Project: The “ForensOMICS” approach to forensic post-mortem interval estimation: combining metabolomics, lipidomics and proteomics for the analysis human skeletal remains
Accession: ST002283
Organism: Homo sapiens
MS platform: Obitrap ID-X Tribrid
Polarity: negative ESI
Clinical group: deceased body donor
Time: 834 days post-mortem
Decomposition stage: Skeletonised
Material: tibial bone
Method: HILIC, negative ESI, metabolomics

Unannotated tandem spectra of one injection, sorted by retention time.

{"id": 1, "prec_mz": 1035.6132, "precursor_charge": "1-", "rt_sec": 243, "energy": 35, "mzs": [162.960, 174.899, 217.033, 244.869, 278.165, 288.117, 318.840, 372.809, 646.385, 743.340, 822.515, 959.407, 989.608], "intensities": [5, 6, 6, 6, 6, 6, 6, 6, 7, 6, 10, 6, 100]}

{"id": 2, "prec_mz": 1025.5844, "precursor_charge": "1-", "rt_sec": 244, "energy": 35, "mzs": [115.017, 117.834, 155.135, 180.880, 192.064, 229.845, 265.800, 305.323, 325.877, 444.101, 447.146, 659.504, 760.190, 873.221, 989.605], "intensities": [20, 20, 30, 30, 28, 35, 34, 37, 35, 31, 34, 35, 33, 30, 100]}

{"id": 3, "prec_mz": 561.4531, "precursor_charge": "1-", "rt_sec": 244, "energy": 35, "mzs": [89.049, 96.959, 112.985, 119.866, 147.032, 148.040, 210.259, 251.282, 419.283, 501.657, 515.362, 561.453], "intensities": [1, 5, 3, 1, 2, 3, 1, 1, 1, 1, 2, 100]}

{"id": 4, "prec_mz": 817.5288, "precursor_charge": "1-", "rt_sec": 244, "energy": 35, "mzs": [105.038, 112.985, 127.025, 139.006, 139.098, 139.850, 140.844, 146.973, 161.908, 170.995, 184.793, 195.957, 267.217, 287.242, 291.024, 326.830, 407.401, 425.330, 649.670], "intensities": [7, 100, 8, 27, 6, 7, 7, 7, 8, 8, 7, 8, 8, 8, 9, 9, 9, 11, 11]}

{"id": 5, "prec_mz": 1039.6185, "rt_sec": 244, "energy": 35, "mzs": [104.955, 116.013, 181.781, 183.209, 299.136, 312.718, 344.048, 353.383, 440.747, 507.745, 565.217, 627.735, 664.138, 1003.639], "intensities": [58, 57, 88, 83, 80, 81, 100, 95, 83, 84, 85, 90, 90, 96]}

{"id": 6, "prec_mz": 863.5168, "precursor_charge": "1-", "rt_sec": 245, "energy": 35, "mzs": [100.933, 115.920, 158.975, 159.830, 313.154, 344.677, 419.020, 595.469, 797.206], "intensities": [69, 49, 100, 4, 5, 5, 5, 5, 5]}

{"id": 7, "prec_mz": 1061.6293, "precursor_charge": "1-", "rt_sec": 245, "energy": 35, "mzs": [110.071, 112.072, 135.013, 176.160, 185.028, 287.983, 525.850, 674.381, 675.474, 1015.625], "intensities": [8, 9, 10, 12, 12, 13, 14, 15, 15, 100]}

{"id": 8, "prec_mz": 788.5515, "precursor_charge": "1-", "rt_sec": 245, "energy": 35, "mzs": [164.834, 172.932, 188.879, 207.193, 233.058, 460.388, 478.399, 508.410, 605.990, 703.535, 768.927], "intensities": [5, 5, 5, 5, 6, 24, 24, 10, 5, 100, 6]}

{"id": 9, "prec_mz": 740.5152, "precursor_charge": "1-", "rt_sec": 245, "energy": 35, "mzs": [116.071, 168.113, 186.124, 460.388, 461.392, 478.399, 479.402, 509.412, 677.519, 704.538, 740.515], "intensities": [5, 6, 5, 12, 27, 10, 19, 7, 5, 100, 77]}

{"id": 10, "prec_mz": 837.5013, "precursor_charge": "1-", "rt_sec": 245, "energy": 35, "mzs": [99.925, 100.933, 115.920, 158.975], "intensities": [4, 89, 40, 100]}

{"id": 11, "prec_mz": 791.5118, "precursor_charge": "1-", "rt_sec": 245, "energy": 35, "mzs": [112.985, 149.963, 166.163, 170.967, 184.941, 446.903, 677.520, 770.684], "intensities": [100, 6, 6, 8, 7, 8, 9, 7]}

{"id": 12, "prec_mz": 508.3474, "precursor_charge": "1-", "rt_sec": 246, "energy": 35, "mzs": [77.951, 80.882, 80.917, 102.956, 116.050, 132.045, 259.087, 286.918, 333.072, 392.453, 394.273, 431.791, 465.168, 493.319], "intensities": [24, 20, 19, 57, 34, 100, 29, 22, 83, 22, 45, 22, 61, 24]}

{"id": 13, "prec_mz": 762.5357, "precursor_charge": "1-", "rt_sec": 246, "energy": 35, "mzs": [126.963, 148.080, 201.033, 224.987, 242.245, 266.269, 277.898, 314.074, 351.300, 434.373, 452.384, 482.394, 530.478, 568.470, 674.158, 677.520], "intensities": [4, 4, 5, 5, 5, 5, 5, 5, 11, 34, 34, 15, 6, 5, 6, 100]}

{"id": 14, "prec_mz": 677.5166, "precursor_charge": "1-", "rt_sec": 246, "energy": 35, "mzs": [95.860, 102.050, 154.837, 187.849, 187.888, 244.191, 275.056, 287.200, 303.162, 555.406, 573.565, 643.846, 677.518], "intensities": [67, 71, 65, 73, 67, 75, 64, 75, 88, 95, 73, 76, 100]}

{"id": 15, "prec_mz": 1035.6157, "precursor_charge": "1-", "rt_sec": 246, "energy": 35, "mzs": [106.031, 107.116, 135.908, 148.967, 149.969, 214.755, 325.376, 552.746, 651.837, 929.502, 989.611], "intensities": [15, 14, 18, 16, 19, 22, 24, 25, 29, 25, 100]}

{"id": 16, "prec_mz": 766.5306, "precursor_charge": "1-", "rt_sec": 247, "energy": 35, "mzs": [114.085, 124.958, 126.005, 141.124, 144.117, 185.833, 423.357, 501.062, 512.762, 544.192, 627.126, 651.139, 703.534, 720.378, 766.531], "intensities": [11, 13, 11, 15, 12, 13, 17, 18, 16, 16, 18, 17, 61, 20, 100]}

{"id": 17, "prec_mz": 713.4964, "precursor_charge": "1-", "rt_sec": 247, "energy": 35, "mzs": [130.087, 168.114, 186.125, 298.251, 411.261, 434.376, 452.387, 482.398, 677.525, 713.502], "intensities": [6, 6, 5, 4, 7, 35, 44, 13, 100, 65]}

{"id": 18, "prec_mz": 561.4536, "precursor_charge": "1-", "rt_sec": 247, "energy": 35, "mzs": [96.959, 109.918, 112.985, 400.699, 413.076, 417.067, 460.372, 561.453], "intensities": [4, 3, 5, 3, 3, 3, 3, 100]}

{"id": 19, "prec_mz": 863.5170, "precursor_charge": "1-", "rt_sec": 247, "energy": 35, "mzs": [99.925, 100.933, 115.920, 158.975], "intensities": [4, 77, 63, 100]}

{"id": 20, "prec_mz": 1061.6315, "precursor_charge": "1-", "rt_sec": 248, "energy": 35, "mzs": [107.107, 115.914, 125.844, 178.048, 198.971, 365.322, 368.734, 405.703, 511.716, 516.137, 685.153, 762.276, 766.148, 817.539, 1015.625], "intensities": [12, 11, 16, 18, 21, 19, 22, 23, 22, 23, 23, 21, 24, 22, 100]}

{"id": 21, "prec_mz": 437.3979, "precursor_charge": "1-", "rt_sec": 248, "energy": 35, "mzs": [71.013, 139.067, 164.926, 171.138, 197.153, 199.169, 243.158, 312.276, 437.398], "intensities": [17, 8, 24, 14, 27, 22, 10, 9, 100]}

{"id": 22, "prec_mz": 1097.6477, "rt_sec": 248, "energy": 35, "mzs": [107.904, 137.150, 172.895, 177.160, 184.009, 352.677, 360.898, 524.583, 593.073, 616.316], "intensities": [48, 67, 70, 79, 62, 80, 81, 88, 100, 89]}

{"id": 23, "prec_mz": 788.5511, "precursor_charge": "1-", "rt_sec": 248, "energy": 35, "mzs": [168.113, 186.124, 411.260, 460.389, 478.399, 508.410, 692.021, 703.535], "intensities": [7, 5, 8, 29, 27, 16, 4, 100]}

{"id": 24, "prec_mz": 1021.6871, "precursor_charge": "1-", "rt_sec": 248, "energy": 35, "mzs": [166.837, 243.980, 247.066, 258.906, 289.133, 468.100, 468.255, 495.243, 496.246, 717.378, 887.631, 931.656, 975.681], "intensities": [7, 8, 7, 8, 8, 8, 10, 42, 11, 8, 58, 100, 37]}

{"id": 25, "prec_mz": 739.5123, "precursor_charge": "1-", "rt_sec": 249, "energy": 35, "mzs": [168.113, 186.123, 377.315, 411.259, 460.388, 478.399, 508.410, 703.534, 739.511], "intensities": [6, 4, 5, 7, 34, 35, 12, 100, 57]}

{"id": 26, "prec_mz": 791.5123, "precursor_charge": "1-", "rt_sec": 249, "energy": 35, "mzs": [112.985, 158.817, 172.950, 274.308, 368.945, 374.944, 469.971, 479.449, 502.652, 633.364, 734.514], "intensities": [100, 15, 15, 20, 18, 18, 18, 17, 20, 16, 18]}

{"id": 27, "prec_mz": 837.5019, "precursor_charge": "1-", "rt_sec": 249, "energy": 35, "mzs": [99.113, 100.933, 115.920, 124.865, 133.943, 158.974, 181.046, 315.381, 464.946, 685.250], "intensities": [7, 86, 30, 8, 11, 100, 12, 12, 15, 14]}

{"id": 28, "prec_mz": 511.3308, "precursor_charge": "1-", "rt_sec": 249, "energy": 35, "mzs": [102.956, 132.045, 139.157, 152.847, 213.844, 259.086, 315.061, 319.885, 333.071, 346.799, 394.275, 454.959, 465.167, 511.331], "intensities": [11, 9, 3, 3, 3, 5, 8, 4, 21, 3, 4, 3, 9, 100]}

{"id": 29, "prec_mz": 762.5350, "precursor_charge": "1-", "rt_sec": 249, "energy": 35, "mzs": [92.866, 96.093, 110.040, 111.841, 119.889, 126.159, 126.900, 149.958, 190.201, 214.811, 240.224, 279.952, 399.456, 402.206, 434.373, 452.384, 668.144, 677.520], "intensities": [9, 10, 13, 11, 12, 12, 14, 12, 15, 15, 19, 16, 18, 18, 24, 34, 19, 100]}

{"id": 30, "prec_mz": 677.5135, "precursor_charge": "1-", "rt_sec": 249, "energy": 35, "mzs": [120.026, 174.783, 196.033, 229.283, 269.767, 298.939, 367.109, 647.275], "intensities": [90, 90, 100, 94, 85, 84, 83, 85]}
